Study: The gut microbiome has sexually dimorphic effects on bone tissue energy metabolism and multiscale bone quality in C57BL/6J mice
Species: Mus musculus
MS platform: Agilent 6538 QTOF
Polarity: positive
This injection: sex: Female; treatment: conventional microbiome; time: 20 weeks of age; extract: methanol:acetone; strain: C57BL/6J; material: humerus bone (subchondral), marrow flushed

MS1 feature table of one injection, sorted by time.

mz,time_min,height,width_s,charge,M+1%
294.830,15.26,2.2e3,91,-,-
126.124,15.26,1.5e3,20,-,-
106.047,15.26,1.1e3,14,-,-
184.883,15.28,3.2e3,18,-,-
137.106,15.28,2.7e3,112,-,-
193.928,15.31,3.4e3,16,-,-
285.271,15.31,2.2e3,12,-,-
152.115,15.33,1.4e3,14,-,-
214.854,15.35,2.9e3,16,-,-
214.859,15.37,3.7e3,53,-,-
134.940,15.37,1.8e3,46,-,-
332.877,15.37,1.6e3,33,-,-
246.906,15.40,2.6e3,15,-,-
278.869,15.40,2.4e3,161,-,-
162.952,15.40,1.6e3,11,-,-
144.923,15.40,1.5e3,11,-,-
206.370,15.40,1.5e3,18,-,-
278.834,15.40,1.2e3,10,-,-
220.932,15.42,1.9e3,12,-,-
132.063,15.42,1.7e3,20,-,-
120.949,15.44,1.8e3,8,-,-
124.152,15.44,1.3e3,14,-,-
141.957,15.46,1.8e3,19,-,-
310.800,15.46,1.8e3,33,-,-
215.119,15.46,1.5e3,26,-,-
332.883,15.49,1.3e3,15,-,-
120.964,15.51,2.8e3,110,-,-
158.976,15.53,2.3e3,10,-,-
305.148,15.53,1.8e3,26,-,-
295.188,15.53,1.8e3,127,-,-
126.124,15.53,1.6e3,12,-,-
138.101,15.56,6.0e3,10,-,-
226.896,15.56,2.5e3,14,-,-
1243.957,15.58,1.6e3,53,-,-
134.940,15.58,1.5e3,11,-,-
133.924,15.60,1.9e3,14,-,-
288.865,15.60,1.8e3,41,-,-
120.952,15.62,2.2e3,15,-,-
245.095,15.62,1.2e3,12,-,-
246.900,15.65,3.4e3,31,-,-
205.905,15.67,2.7e3,154,-,-
108.957,15.67,2.5e3,44,-,-
107.965,15.69,2.2e3,143,-,-
164.925,15.69,1.8e3,54,-,-
206.370,15.69,1.3e3,8,-,-
138.097,15.71,5.8e3,30,-,-
102.951,15.71,2.0e3,23,-,-
100.928,15.71,1.6e3,11,-,-
124.152,15.71,1.2e3,8,-,-
137.102,15.74,2.7e3,18,-,-
196.894,15.74,1.3e3,27,-,-
138.101,15.76,6.4e3,29,-,-
100.953,15.76,4.9e3,54,-,-
248.893,15.76,2.0e3,46,-,-
304.832,15.76,1.5e3,25,-,-
301.140,15.76,1.1e3,16,-,-
244.910,15.81,2.8e3,18,-,-
226.901,15.81,2.3e3,16,-,-
144.923,15.81,2.2e3,22,-,-
204.889,15.81,1.8e3,22,-,-
102.007,15.83,1.2e3,11,-,-
107.006,15.85,2.4e3,22,-,-
168.946,15.85,2.1e3,10,-,-
110.941,15.87,1.5e3,16,-,-
152.115,15.87,1.1e3,12,-,-
198.905,15.92,2.3e3,30,-,-
226.896,15.94,3.0e3,16,-,-
174.143,15.94,3.0e3,304,-,-
194.879,15.94,2.4e3,71,-,-
126.062,15.94,1.4e3,8,-,-
335.847,15.96,2.0e3,25,-,-
285.276,15.99,2.2e3,136,-,-
217.097,16.01,3.7e3,15,-,-
158.976,16.01,2.6e3,83,-,-
133.924,16.01,1.4e3,26,-,-
310.800,16.03,1.9e3,40,-,-
204.884,16.03,1.8e3,14,-,-
220.927,16.08,2.2e3,71,-,-
123.054,16.08,2.0e3,67,-,-
180.894,16.08,1.8e3,33,-,-
318.871,16.08,1.8e3,40,-,-
134.093,16.08,1.6e3,14,-,-
200.896,16.10,2.2e3,14,-,-
223.862,16.10,1.7e3,18,-,-
126.961,16.10,1.3e3,16,-,-
245.095,16.10,1.2e3,12,-,-
139.002,16.12,1.7e3,29,-,-
288.865,16.12,1.2e3,11,-,-
124.012,16.15,1.6e3,37,-,-
126.997,16.15,1.3e3,12,-,-
301.134,16.17,1.6e3,30,-,-
376.842,16.17,1.2e3,10,-,-
195.963,16.19,1.4e3,18,-,-
218.910,16.19,1.4e3,12,-,-
215.119,16.24,1.8e3,71,-,-
184.878,16.26,2.7e3,30,-,-
226.901,16.26,2.7e3,26,-,-
107.965,16.26,2.0e3,19,-,-
194.883,16.28,2.7e3,14,-,-
200.901,16.28,2.5e3,22,-,-
